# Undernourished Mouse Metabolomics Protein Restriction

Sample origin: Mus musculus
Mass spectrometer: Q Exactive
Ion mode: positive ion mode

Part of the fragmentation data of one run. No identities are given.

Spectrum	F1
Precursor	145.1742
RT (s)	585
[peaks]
62.931 | 303
72.083 | 20
100.115 | 192
103.958 | 43
121.970 | 999
122.973 | 18
131.966 | 14

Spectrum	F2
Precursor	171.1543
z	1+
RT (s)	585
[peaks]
55.056 | 196
60.057 | 49
72.046 | 870
72.083 | 53
76.044 | 50
83.088 | 281
89.073 | 919
100.115 | 652
113.111 | 122
154.139 | 59
171.154 | 999

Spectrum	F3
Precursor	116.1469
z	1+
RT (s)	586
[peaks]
53.040 | 7
55.056 | 19
56.051 | 19
57.072 | 21
58.067 | 12
60.046 | 10
63.070 | 7
70.067 | 87
71.088 | 38
72.083 | 41
74.099 | 462
79.056 | 22
81.072 | 66
98.099 | 531
100.114 | 10
116.147 | 999

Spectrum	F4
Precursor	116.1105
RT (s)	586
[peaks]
55.056 | 40
56.051 | 44
56.908 | 11
56.933 | 13
57.072 | 46
58.067 | 28
60.046 | 30
70.067 | 136
71.088 | 72
72.083 | 75
74.099 | 946
79.056 | 49
81.072 | 131
98.099 | 999
116.110 | 385

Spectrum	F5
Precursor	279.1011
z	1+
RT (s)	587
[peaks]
117.101 | 40
149.028 | 171
173.057 | 58
201.052 | 302
219.064 | 414
279.101 | 999

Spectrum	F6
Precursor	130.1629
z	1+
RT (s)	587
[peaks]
53.004 | 6
55.960 | 5
57.072 | 93
70.067 | 8
74.099 | 116
84.083 | 8
86.099 | 14
87.006 | 8
88.115 | 359
130.163 | 999

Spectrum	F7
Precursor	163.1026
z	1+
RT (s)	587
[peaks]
54.036 | 722
62.065 | 30
67.987 | 32
75.063 | 39
81.047 | 559
82.055 | 580
88.049 | 37
95.063 | 105
97.042 | 34
97.079 | 41
122.075 | 999
123.083 | 363
136.090 | 190
140.086 | 52
144.036 | 42
163.102 | 519

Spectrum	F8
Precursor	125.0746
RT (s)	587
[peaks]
53.974 | 37
56.051 | 59
82.067 | 71
83.063 | 293
84.047 | 44
84.083 | 56
97.079 | 227
108.084 | 62
125.075 | 999

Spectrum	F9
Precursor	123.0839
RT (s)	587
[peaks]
54.036 | 45
82.055 | 564
83.063 | 48
123.084 | 999

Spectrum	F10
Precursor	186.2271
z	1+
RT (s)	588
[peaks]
57.072 | 102
74.098 | 58
118.971 | 30
119.978 | 13
121.970 | 17
128.146 | 14
130.163 | 195
137.953 | 12
145.103 | 11
186.227 | 999

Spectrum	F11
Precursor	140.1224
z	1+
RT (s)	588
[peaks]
55.031 | 86
55.907 | 38
56.051 | 50
58.067 | 999
69.072 | 121
70.067 | 169
82.067 | 63
83.063 | 375
97.079 | 96
98.074 | 505
116.976 | 105
122.075 | 103
123.096 | 139
140.122 | 118

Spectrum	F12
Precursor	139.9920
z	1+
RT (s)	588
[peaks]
51.928 | 34
55.031 | 113
55.056 | 40
58.067 | 999
63.079 | 54
69.072 | 59
70.067 | 200
71.062 | 72
83.063 | 371
94.059 | 46
96.084 | 50
97.079 | 122
98.074 | 444
98.099 | 70
99.093 | 46
116.975 | 140
122.075 | 204
123.095 | 117
128.829 | 48

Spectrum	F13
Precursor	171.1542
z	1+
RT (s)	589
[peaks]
55.056 | 246
72.046 | 892
83.088 | 297
89.074 | 999
100.115 | 541
119.911 | 56
171.154 | 878

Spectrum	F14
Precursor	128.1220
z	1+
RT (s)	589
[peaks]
58.067 | 44
59.062 | 89
70.067 | 535
85.079 | 265
111.095 | 999
128.122 | 119

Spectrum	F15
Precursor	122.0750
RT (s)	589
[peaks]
54.036 | 180
56.051 | 142
81.047 | 432
95.063 | 98
97.112 | 65
104.073 | 217
105.073 | 150
112.946 | 57
122.075 | 999

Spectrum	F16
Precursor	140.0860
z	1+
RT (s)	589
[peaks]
55.031 | 122
58.067 | 999
69.072 | 136
70.067 | 191
72.083 | 79
74.017 | 38
83.063 | 323
91.995 | 44
97.079 | 79
98.074 | 81
116.975 | 191
122.075 | 55
123.095 | 78
128.105 | 47
138.147 | 60

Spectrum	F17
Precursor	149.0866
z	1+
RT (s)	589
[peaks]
67.031 | 999
108.059 | 59
108.071 | 131
122.075 | 155
139.100 | 64
149.086 | 185

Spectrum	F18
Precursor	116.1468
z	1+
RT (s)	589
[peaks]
53.040 | 7
55.056 | 24
56.051 | 15
57.072 | 24
58.067 | 12
60.046 | 10
70.067 | 68
71.051 | 8
71.088 | 37
72.083 | 36
74.099 | 444
75.102 | 6
79.056 | 11
81.072 | 66
98.099 | 553
100.115 | 8
116.147 | 999

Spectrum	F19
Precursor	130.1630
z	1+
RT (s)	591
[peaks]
53.004 | 7
57.072 | 103
74.099 | 111
86.099 | 10
87.007 | 30
88.115 | 350
130.163 | 999

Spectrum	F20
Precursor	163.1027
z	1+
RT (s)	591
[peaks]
54.036 | 999
68.052 | 31
75.081 | 32
81.047 | 759
82.055 | 708
95.063 | 87
97.079 | 37
122.075 | 860
123.083 | 268
127.002 | 38
130.072 | 33
136.091 | 130
140.086 | 35
163.103 | 271

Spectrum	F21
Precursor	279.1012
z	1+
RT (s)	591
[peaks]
96.028 | 34
149.028 | 183
173.056 | 120
201.052 | 290
219.063 | 348
279.101 | 999

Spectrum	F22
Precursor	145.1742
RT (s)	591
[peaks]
55.056 | 12
62.931 | 350
72.083 | 25
80.942 | 12
100.115 | 220
103.958 | 47
121.970 | 999
122.973 | 18
131.965 | 22

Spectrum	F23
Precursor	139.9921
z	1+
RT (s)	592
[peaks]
55.031 | 124
57.937 | 48
58.067 | 999
69.072 | 193
70.067 | 175
72.083 | 90
78.066 | 49
81.047 | 61
83.063 | 355
97.079 | 75
98.074 | 159
98.087 | 66
116.975 | 156
122.075 | 95
123.095 | 108

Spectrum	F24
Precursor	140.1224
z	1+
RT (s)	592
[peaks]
55.031 | 110
58.031 | 67
58.067 | 999
59.963 | 45
69.072 | 145
70.067 | 212
71.062 | 55
72.083 | 116
82.068 | 51
83.063 | 369
84.882 | 51
85.015 | 51
97.078 | 90
98.074 | 339
116.975 | 192
122.075 | 88
123.096 | 97
140.121 | 121

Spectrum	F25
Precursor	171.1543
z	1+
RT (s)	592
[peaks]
55.056 | 218
72.047 | 999
83.088 | 295
89.073 | 799
89.941 | 77
100.115 | 584
136.945 | 68
139.005 | 71
171.154 | 794

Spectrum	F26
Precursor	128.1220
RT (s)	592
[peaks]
58.067 | 35
59.062 | 86
63.990 | 23
70.067 | 999
84.084 | 27
85.078 | 255
86.062 | 31
111.095 | 973
128.122 | 93

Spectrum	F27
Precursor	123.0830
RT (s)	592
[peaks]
54.036 | 25
65.968 | 16
82.055 | 999
83.063 | 63
95.063 | 23
96.058 | 24
96.071 | 25
123.084 | 524

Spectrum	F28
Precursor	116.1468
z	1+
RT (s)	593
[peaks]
55.056 | 18
56.051 | 19
57.072 | 22
58.067 | 15
60.046 | 20
62.977 | 7
70.067 | 65
71.071 | 8
71.088 | 35
72.083 | 32
73.086 | 8
74.099 | 451
79.056 | 14
81.072 | 71
98.099 | 551
99.102 | 10
100.115 | 12
116.147 | 999

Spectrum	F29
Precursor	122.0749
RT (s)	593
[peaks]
54.036 | 178
56.049 | 66
56.051 | 95
81.047 | 448
82.055 | 80
104.074 | 113
105.073 | 131
122.075 | 999

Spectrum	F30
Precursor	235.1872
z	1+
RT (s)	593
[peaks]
58.067 | 31
65.884 | 33
80.882 | 34
86.099 | 999
99.108 | 33
116.101 | 37
189.887 | 215
214.085 | 34
235.188 | 184

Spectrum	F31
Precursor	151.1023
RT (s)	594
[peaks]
68.051 | 81
69.047 | 131
81.047 | 90
89.936 | 57
109.079 | 95
110.074 | 327
111.082 | 999
124.091 | 180
134.075 | 82
151.102 | 696

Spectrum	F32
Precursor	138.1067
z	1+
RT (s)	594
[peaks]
56.051 | 376
68.051 | 70
69.904 | 51
70.067 | 75
81.047 | 55
82.067 | 63
82.960 | 48
83.063 | 61
88.956 | 56
94.068 | 61
95.063 | 125
97.079 | 318
111.059 | 96
113.967 | 60
121.080 | 210
138.107 | 999

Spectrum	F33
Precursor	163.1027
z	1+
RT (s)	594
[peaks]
54.036 | 518
55.982 | 37
70.006 | 45
81.047 | 430
81.985 | 46
82.055 | 518
95.063 | 68
121.080 | 72
122.075 | 999
123.083 | 512
136.091 | 245
140.086 | 100
163.102 | 829

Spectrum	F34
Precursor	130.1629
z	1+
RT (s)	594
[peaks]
57.072 | 102
59.062 | 10
70.067 | 13
72.083 | 17
74.099 | 127
84.083 | 11
86.099 | 13
88.115 | 370
112.053 | 9
130.163 | 999

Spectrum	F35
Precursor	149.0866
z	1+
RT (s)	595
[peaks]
67.031 | 999
85.042 | 12
108.059 | 43
108.072 | 115
109.079 | 23
122.075 | 58
149.087 | 126

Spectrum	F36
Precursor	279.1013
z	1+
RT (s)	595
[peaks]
137.000 | 55
149.028 | 249
201.052 | 246
201.068 | 44
219.063 | 415
279.101 | 999

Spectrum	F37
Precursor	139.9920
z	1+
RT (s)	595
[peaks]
55.031 | 146
57.047 | 110
57.937 | 80
58.067 | 999
69.072 | 150
69.914 | 46
70.067 | 190
72.083 | 64
81.047 | 101
83.063 | 403
97.079 | 95
98.074 | 366
98.087 | 62
102.941 | 64
116.975 | 174
122.075 | 99
123.095 | 129

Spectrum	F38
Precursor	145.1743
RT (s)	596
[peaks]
55.056 | 13
62.931 | 408
72.083 | 19
80.942 | 13
100.115 | 208
103.959 | 51
121.970 | 999
122.973 | 19
131.966 | 18

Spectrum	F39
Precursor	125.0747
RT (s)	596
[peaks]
56.051 | 88
82.068 | 75
83.063 | 280
84.066 | 46
97.079 | 235
108.084 | 46
125.075 | 999

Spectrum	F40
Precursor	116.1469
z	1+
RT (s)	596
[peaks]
55.056 | 21
56.051 | 21
57.072 | 25
58.067 | 14
60.046 | 14
70.067 | 69
71.051 | 8
71.088 | 41
72.083 | 46
73.086 | 10
74.099 | 520
75.102 | 9
79.057 | 15
81.072 | 86
85.042 | 9
98.074 | 9
98.099 | 562
99.103 | 14
116.147 | 999

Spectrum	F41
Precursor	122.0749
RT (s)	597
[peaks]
54.036 | 127
56.051 | 138
81.047 | 419
83.029 | 63
95.063 | 79
104.074 | 131
105.073 | 123
122.075 | 999

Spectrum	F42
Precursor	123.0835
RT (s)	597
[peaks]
68.975 | 31
81.047 | 53
82.055 | 462
83.063 | 60
95.063 | 46
96.071 | 77
118.882 | 34
123.084 | 999

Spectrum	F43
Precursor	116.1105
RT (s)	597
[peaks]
53.004 | 17
55.056 | 39
56.051 | 25
57.072 | 31
58.067 | 20
59.053 | 11
60.046 | 26
70.067 | 126
71.051 | 14
71.088 | 60
72.083 | 57
73.086 | 13
74.099 | 749
79.056 | 33
81.072 | 99
92.121 | 12
98.074 | 17
98.099 | 999
102.082 | 12
116.110 | 393

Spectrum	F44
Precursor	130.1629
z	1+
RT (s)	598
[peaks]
53.004 | 10
57.072 | 89
60.054 | 8
74.099 | 123
84.083 | 9
86.099 | 12
87.006 | 21
88.115 | 373
89.117 | 8
130.163 | 999

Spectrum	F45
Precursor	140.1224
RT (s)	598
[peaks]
55.031 | 127
58.067 | 999
69.072 | 119
70.067 | 161
72.079 | 41
72.083 | 104
83.063 | 250
97.079 | 73
97.915 | 44
98.074 | 243
98.087 | 52
116.975 | 165
122.074 | 74
123.096 | 51

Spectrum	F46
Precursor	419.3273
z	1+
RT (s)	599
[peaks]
57.072 | 441
61.080 | 61
71.088 | 746
85.104 | 371
127.152 | 79
134.163 | 73
149.027 | 999

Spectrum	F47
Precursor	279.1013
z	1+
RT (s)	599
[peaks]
149.028 | 224
156.031 | 47
191.139 | 48
201.052 | 333
219.064 | 403
242.917 | 63
279.101 | 999

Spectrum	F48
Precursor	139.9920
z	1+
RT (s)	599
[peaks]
55.031 | 118
57.047 | 58
58.031 | 105
58.067 | 999
59.063 | 38
69.072 | 143
70.067 | 205
71.062 | 57
72.083 | 80
74.992 | 40
81.047 | 118
82.067 | 90
83.063 | 423
97.079 | 72
98.074 | 577
99.058 | 59
116.975 | 176
122.075 | 224
123.095 | 143

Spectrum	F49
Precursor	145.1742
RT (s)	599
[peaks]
55.056 | 12
62.931 | 376
72.083 | 16
100.115 | 227
103.958 | 39
121.970 | 999
122.973 | 26
131.966 | 15

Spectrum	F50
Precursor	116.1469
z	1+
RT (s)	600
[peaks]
53.040 | 9
55.056 | 12
56.051 | 30
57.072 | 21
58.067 | 11
60.046 | 11
70.067 | 90
71.088 | 48
71.091 | 7
72.083 | 33
74.099 | 473
79.057 | 16
81.072 | 85
93.899 | 8
98.099 | 566
99.103 | 12
100.115 | 14
116.147 | 999

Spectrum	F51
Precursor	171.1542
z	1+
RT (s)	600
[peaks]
53.921 | 50
55.056 | 207
72.047 | 919
83.088 | 300
89.074 | 999
99.858 | 60
100.115 | 643
171.154 | 805

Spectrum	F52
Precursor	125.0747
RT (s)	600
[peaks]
56.051 | 137
70.067 | 62
82.067 | 82
83.063 | 145
97.079 | 229
105.063 | 45
125.075 | 999
